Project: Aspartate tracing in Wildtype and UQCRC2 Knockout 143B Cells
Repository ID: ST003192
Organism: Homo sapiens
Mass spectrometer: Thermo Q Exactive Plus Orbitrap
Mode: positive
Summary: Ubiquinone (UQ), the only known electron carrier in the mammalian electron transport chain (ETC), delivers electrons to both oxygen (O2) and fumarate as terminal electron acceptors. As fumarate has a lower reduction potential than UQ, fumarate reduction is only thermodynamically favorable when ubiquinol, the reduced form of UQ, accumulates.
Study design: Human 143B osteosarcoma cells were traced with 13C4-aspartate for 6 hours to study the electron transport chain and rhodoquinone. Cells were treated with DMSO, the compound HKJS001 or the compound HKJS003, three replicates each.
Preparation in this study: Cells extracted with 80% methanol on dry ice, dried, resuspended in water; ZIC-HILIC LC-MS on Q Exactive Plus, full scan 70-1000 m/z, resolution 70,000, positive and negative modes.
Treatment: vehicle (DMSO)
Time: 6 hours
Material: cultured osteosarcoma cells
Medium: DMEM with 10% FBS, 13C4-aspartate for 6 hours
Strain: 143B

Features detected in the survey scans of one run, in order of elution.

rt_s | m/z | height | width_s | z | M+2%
10 | 340.196 | 5.2e4 | 13 | - | -
10 | 284.294 | 4.3e4 | 12 | - | -
10 | 213.123 | 3.4e4 | 12 | - | -
12 | 396.331 | 3.4e4 | 10 | - | -
15 | 220.169 | 3.7e4 | 7 | - | -
16 | 183.101 | 3.7e4 | 7 | - | -
16 | 796.736 | 2.8e4 | 12 | - | -
18 | 716.435 | 3.3e4 | 23 | - | -
18 | 295.226 | 2.8e4 | 12 | - | -
18 | 143.081 | 2.7e4 | 13 | - | -
19 | 193.002 | 4.7e4 | 71 | - | -
19 | 160.097 | 3.0e4 | 12 | - | -
20 | 139.087 | 3.7e4 | 32 | - | -
20 | 106.086 | 2.8e4 | 32 | - | -
22 | 159.075 | 6.6e4 | 19 | - | -
22 | 930.844 | 4.1e4 | 19 | - | -
22 | 187.107 | 3.8e4 | 44 | - | -
22 | 148.133 | 3.7e4 | 9 | - | -
22 | 134.060 | 3.6e4 | 19 | - | -
22 | 176.093 | 3.5e4 | 48 | - | -
22 | 331.216 | 3.4e4 | 29 | - | -
22 | 210.112 | 3.2e4 | 28 | - | -
22 | 110.097 | 2.9e4 | 10 | - | -
23 | 709.513 | 2.9e4 | 6 | - | -
25 | 162.091 | 2.9e4 | 9 | - | -
26 | 171.157 | 5.6e4 | 23 | - | -
26 | 185.128 | 3.5e4 | 16 | - | -
26 | 125.096 | 3.4e4 | 25 | - | -
26 | 877.802 | 3.0e4 | 13 | - | -
28 | 213.123 | 4.2e4 | 19 | - | -
28 | 274.216 | 4.2e4 | 69 | - | -
28 | 364.226 | 3.8e4 | 15 | - | -
28 | 122.060 | 3.7e4 | 16 | - | -
28 | 220.169 | 3.2e4 | 9 | - | -
28 | 134.096 | 3.1e4 | 9 | - | -
28 | 126.066 | 2.8e4 | 15 | - | -
29 | 85.076 | 4.7e4 | 38 | - | -
29 | 115.054 | 3.8e4 | 38 | - | -
29 | 146.117 | 3.3e4 | 10 | - | -
29 | 249.185 | 3.2e4 | 26 | - | -
29 | 528.410 | 3.1e4 | 12 | - | -
29 | 236.164 | 2.9e4 | 13 | - | -
31 | 141.983 | 4.0e4 | 58 | - | -
31 | 170.137 | 3.5e4 | 16 | - | -
31 | 810.751 | 3.4e4 | 10 | - | -
31 | 267.144 | 3.4e4 | 20 | - | -
32 | 103.956 | 1.9e5 | 9 | - | -
32 | 105.954 | 8.2e4 | 10 | - | -
32 | 210.028 | 4.4e4 | 39 | - | -
32 | 130.065 | 3.2e4 | 22 | - | -
32 | 151.075 | 3.1e4 | 12 | - | -
32 | 880.828 | 2.6e4 | 16 | - | -
34 | 216.151 | 5.2e4 | 36 | - | -
34 | 163.123 | 4.6e4 | 51 | - | -
34 | 164.143 | 3.3e4 | 13 | - | -
34 | 396.331 | 3.1e4 | 12 | - | -
34 | 264.195 | 2.8e4 | 15 | - | -
34 | 190.159 | 2.7e4 | 26 | - | -
35 | 165.991 | 5.0e4 | 71 | - | -
35 | 132.065 | 3.4e4 | 16 | - | -
37 | 685.202 | 4.5e4 | 71 | - | -
37 | 167.107 | 3.8e4 | 70 | - | -
38 | 183.075 | 4.6e4 | 9 | - | -
38 | 637.969 | 3.7e4 | 7 | - | -
38 | 296.170 | 3.6e4 | 28 | - | -
38 | 224.044 | 3.4e4 | 10 | - | -
38 | 267.195 | 3.2e4 | 10 | - | -
38 | 332.185 | 3.2e4 | 20 | - | -
39 | 760.219 | 4.3e4 | 58 | - | -
39 | 181.122 | 3.9e4 | 42 | - | -
41 | 114.066 | 3.3e4 | 22 | - | -
41 | 117.960 | 2.8e4 | 12 | - | -
42 | 185.082 | 3.3e4 | 18 | - | -
42 | 268.175 | 3.3e4 | 25 | - | -
44 | 209.154 | 4.4e4 | 47 | - | -
44 | 242.175 | 3.9e4 | 26 | - | -
44 | 134.060 | 3.2e4 | 13 | - | -
44 | 339.264 | 2.9e4 | 15 | - | -
45 | 382.041 | 7.6e4 | 16 | - | -
45 | 709.513 | 3.7e4 | 13 | - | -
45 | 195.138 | 3.7e4 | 64 | - | -
45 | 796.737 | 3.4e4 | 10 | - | -
45 | 528.409 | 3.3e4 | 32 | - | -
45 | 223.169 | 3.2e4 | 42 | - | -
45 | 488.394 | 3.1e4 | 13 | - | -
45 | 158.082 | 3.1e4 | 26 | - | -
45 | 364.341 | 2.6e4 | 10 | - | -
47 | 198.149 | 2.8e4 | 31 | - | -
48 | 279.231 | 4.8e4 | 67 | - | -
48 | 282.191 | 4.6e4 | 20 | - | -
48 | 573.358 | 3.8e4 | 15 | - | -
48 | 178.159 | 3.7e4 | 35 | - | -
48 | 146.117 | 3.6e4 | 15 | - | -
48 | 126.066 | 3.5e4 | 7 | - | -
48 | 663.452 | 3.2e4 | 9 | - | -
48 | 101.071 | 3.1e4 | 35 | - | -
50 | 290.074 | 9.3e4 | 20 | - | -
50 | 437.164 | 6.4e4 | 13 | - | -
50 | 130.164 | 4.2e4 | 25 | - | -
50 | 340.196 | 4.2e4 | 16 | - | -
